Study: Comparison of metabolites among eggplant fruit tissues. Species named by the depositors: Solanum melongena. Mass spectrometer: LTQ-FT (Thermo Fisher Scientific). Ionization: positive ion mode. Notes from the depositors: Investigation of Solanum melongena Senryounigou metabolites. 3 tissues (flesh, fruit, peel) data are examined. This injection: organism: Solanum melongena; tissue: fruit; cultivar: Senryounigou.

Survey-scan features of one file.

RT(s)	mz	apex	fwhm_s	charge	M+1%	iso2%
2379	704.523	8.1e2	16	-	-	-
2379	810.305	4.9e2	13	-	-	-
2382	738.433	2.2e3	74	-	-	-
2382	1124.711	2.2e3	33	-	-	-
2382	304.641	1.5e3	54	-	-	-
2382	1118.861	1.2e3	78	-	-	-
2382	376.053	8.4e2	87	-	-	-
2385	369.245	1.1e3	125	-	-	-
2385	1124.599	1.0e3	79	-	-	-
2385	712.500	9.8e2	41	-	-	-
2385	1123.814	8.9e2	28	-	-	-
2385	1133.707	8.4e2	41	-	-	-
2385	391.287	7.7e2	38	-	-	-
2387	454.293	2.7e3	11	-	-	-
2387	378.016	2.0e3	25	-	-	-
2387	610.298	1.1e3	28	-	-	-
2387	756.576	8.3e2	98	-	-	-
2390	738.529	3.5e3	130	-	-	-
2390	551.854	2.1e3	66	-	-	-
2390	554.345	1.9e3	80	-	-	-
2390	738.584	7.6e2	28	-	-	-
2390	540.625	6.4e2	22	-	-	-
2390	625.291	6.0e2	33	-	-	-
2394	757.558	2.1e3	135	-	-	-
2394	610.259	1.1e3	127	-	-	-
2394	1125.714	1.1e3	50	-	-	-
2394	1140.745	9.5e2	74	-	-	-
2394	405.197	9.5e2	80	-	-	-
2396	738.470	2.8e3	147	-	-	-
2396	188.016	1.0e3	36	-	-	-
2399	707.465	2.3e3	138	-	-	-
2399	738.453	1.7e3	133	-	-	-
2399	761.517	1.2e3	63	-	-	-
2399	117.589	8.0e2	41	-	-	-
2399	1124.556	6.7e2	22	-	-	-
2402	376.019	2.3e3	52	-	-	-
2402	758.569	1.2e3	25	-	-	-
2402	382.029	1.2e3	19	-	-	-
2402	743.508	1.1e3	125	-	-	-
2402	369.250	1.1e3	78	-	-	-
2402	739.436	1.1e3	133	-	-	-
2402	810.851	9.6e2	39	-	-	-
2402	740.529	8.0e2	44	-	-	-
2402	1120.825	7.4e2	60	-	-	-
2402	1124.823	7.2e2	22	-	-	-
2402	188.018	6.9e2	36	-	-	-
2404	378.039	2.9e3	25	-	-	-
2404	683.464	1.1e3	63	-	-	-
2404	189.015	9.0e2	36	-	-	-
2407	745.504	1.5e3	62	-	-	-
2407	810.896	1.2e3	77	-	-	-
2407	249.206	1.1e3	39	-	-	-
2407	405.203	8.8e2	27	-	-	-
2410	611.289	1.4e3	38	-	-	-
2413	380.022	9.4e2	22	-	-	-
2413	739.456	7.4e2	25	-	-	-
2413	377.044	6.0e2	28	-	-	-
2415	571.472	1.8e3	155	-	-	-
2415	1132.793	8.9e2	47	-	-	-
2418	559.342	1.0e3	79	-	-	-
2418	1123.775	9.2e2	80	-	-	-
2418	686.452	7.6e2	47	-	-	-
2418	1101.827	7.4e2	19	-	-	-
2421	236.184	2.8e3	106	-	-	-
2421	609.266	1.8e3	208	-	-	-
2421	541.615	1.4e3	28	-	-	-
2421	811.444	1.1e3	156	-	-	-
2421	811.375	1.1e3	50	-	-	-
2424	810.395	1.2e3	71	-	-	-
2424	934.647	1.1e3	21	-	-	-
2424	609.321	9.9e2	30	-	-	-
2424	1118.597	9.9e2	82	-	-	-
2424	1123.552	9.6e2	35	-	-	-
2424	725.494	7.8e2	36	-	-	-
2424	709.449	7.1e2	22	-	-	-
2426	524.299	2.9e3	17	-	-	-
2426	376.032	1.8e3	164	-	-	-
2426	508.276	1.6e3	17	-	-	-
2426	708.469	1.6e3	62	-	-	-
2426	378.045	1.5e3	22	-	-	-
2426	236.177	4.5e2	33	-	-	-
2429	507.272	2.8e3	19	-	-	-
2429	786.602	1.4e3	76	-	-	-
2432	760.513	1.6e3	183	-	-	-
2432	304.640	1.5e3	80	-	-	-
2432	742.539	1.3e3	119	-	-	-
2432	1147.758	1.2e3	18	-	-	-
2432	743.509	9.4e2	18	-	-	-
2432	1119.631	8.5e2	18	-	-	-
2432	235.187	8.5e2	40	-	-	-
2432	1124.594	6.9e2	38	-	-	-
2435	378.016	2.1e3	26	-	-	-
2435	701.511	1.4e3	26	-	-	-
2435	625.250	4.7e2	35	-	-	-
2437	236.184	2.9e3	26	-	-	-
2442	188.016	8.5e2	14	-	-	-
2444	1146.754	1.3e3	18	-	-	-
2446	756.515	1.1e3	68	-	-	-
2448	376.019	2.3e3	29	-	-	-
2448	1119.865	1.4e3	29	-	-	-
2448	1139.564	1.4e3	23	-	-	-
2448	380.022	1.2e3	44	-	-	-
2448	227.149	1.2e3	10	-	-	-
2448	520.454	1.1e3	13	-	-	-
2448	1039.766	8.8e2	13	-	-	-
2450	523.349	3.2e3	10	-	-	-
2450	907.554	2.9e3	11	-	-	-
2450	173.448	2.6e3	17	3	54	-
2450	454.314	2.4e3	14	-	-	-
2450	173.439	1.2e3	20	-	-	-
2450	227.137	1.0e3	15	-	-	-
2452	455.282	2.9e3	15	-	-	-
2452	173.447	2.8e3	12	3	50	-
2452	1119.689	2.7e3	10	-	-	-
2452	832.624	2.6e3	13	-	-	-
2452	173.441	2.3e3	19	-	-	-
2452	907.610	2.3e3	9	-	-	-
2452	260.180	2.2e3	21	2	44	-
2452	1227.800	2.1e3	20	1	119	-
2454	973.564	3.2e3	17	-	-	-
2454	1139.698	2.4e3	26	1	60	-
2454	173.442	2.3e3	20	-	-	-
2454	173.446	2.0e3	21	3	43	-
2454	1140.616	2.0e3	38	-	-	-
2454	173.440	2.0e3	19	-	-	-
2454	1040.727	1.8e3	14	-	-	-
2454	293.211	1.7e3	22	-	-	-
2454	454.321	1.6e3	9	-	-	-
2454	380.026	1.5e3	15	-	-	-
2454	173.448	1.4e3	20	-	-	-
2456	520.265	2.8e3	19	-	-	-
2456	1262.818	2.8e3	23	1	62	-
2456	973.534	2.6e3	13	-	-	-
2456	973.665	2.4e3	10	-	-	-
2456	519.819	1.9e3	15	-	-	-
2456	173.781	1.9e3	10	-	-	-
2456	1132.704	1.4e3	16	-	-	-
2456	260.184	1.2e3	17	-	-	-
2456	520.500	8.9e2	18	-	-	-
2458	1226.793	2.8e3	15	-	-	-
2458	260.677	2.7e3	17	-	-	-
2458	521.380	2.6e3	21	-	-	-
2458	377.041	1.9e3	96	-	-	-
2458	260.153	1.9e3	24	-	-	-
2458	260.182	1.8e3	17	2	52	-
2458	1494.737	1.7e3	26	-	-	-
2458	520.403	1.5e3	30	-	-	-
2458	227.150	1.4e3	15	-	-	-
2458	810.852	1.3e3	24	-	-	-
2458	520.225	1.1e3	16	-	-	-
2460	173.445	3.0e3	23	-	-	-
2460	1257.841	1.9e3	16	-	-	-
2460	521.289	1.5e3	15	-	-	-
2460	376.052	1.2e3	26	-	-	-
2462	376.018	1.7e3	10	-	-	-
2462	520.425	1.3e3	22	-	-	-
2466	378.030	1.8e3	27	-	-	-
2468	376.019	2.1e3	12	-	-	-
2468	309.998	9.5e2	28	-	-	-
2470	1102.792	1.5e3	25	-	-	-
2470	1102.580	9.8e2	36	-	-	-
2473	480.308	2.5e3	14	-	-	-
2473	541.281	2.2e3	34	-	-	-
2473	1142.660	1.7e3	117	-	-	-
2473	738.529	1.6e3	44	-	-	-
2473	266.232	7.9e2	22	-	-	-
2475	609.320	7.8e2	25	-	-	-
2475	743.412	7.8e2	45	-	-	-
2475	540.593	7.7e2	21	-	-	-
2477	551.352	2.3e3	104	-	-	-
2477	742.539	1.8e3	117	-	-	-
2477	833.519	1.3e3	48	-	-	-
2477	188.017	8.6e2	41	-	-	-
2477	117.589	8.3e2	31	-	-	-
2480	778.539	1.1e3	23	-	-	-
2480	378.007	6.2e2	31	-	-	-
2480	756.595	6.2e2	22	-	-	-
2480	551.340	5.9e2	21	-	-	-
2483	1119.783	1.3e3	11	-	-	-
2483	1121.733	1.2e3	28	-	-	-
2483	810.888	8.4e2	13	-	-	-
2483	1120.694	8.3e2	14	-	-	-
2486	376.019	2.0e3	30	-	-	-
2486	703.510	1.6e3	55	-	-	-
2486	249.206	1.1e3	57	-	-	-
2486	610.310	6.6e2	29	-	-	-
2488	711.496	3.0e3	128	-	-	-
2488	686.484	2.5e3	146	-	-	-
2488	551.853	1.5e3	104	-	-	-
2488	743.508	1.4e3	134	-	-	-
2488	470.357	1.3e3	48	-	-	-
2488	188.018	6.1e2	14	-	-	-
2491	710.484	1.9e3	110	-	-	-
2491	540.928	6.9e2	43	-	-	-
2491	569.827	6.7e2	25	-	-	-
2491	1123.816	5.0e2	22	-	-	-
2494	236.185	2.4e3	16	-	-	-
2494	743.542	1.6e3	36	-	-	-
2494	756.573	1.1e3	40	-	-	-
2494	743.449	8.9e2	83	-	-	-
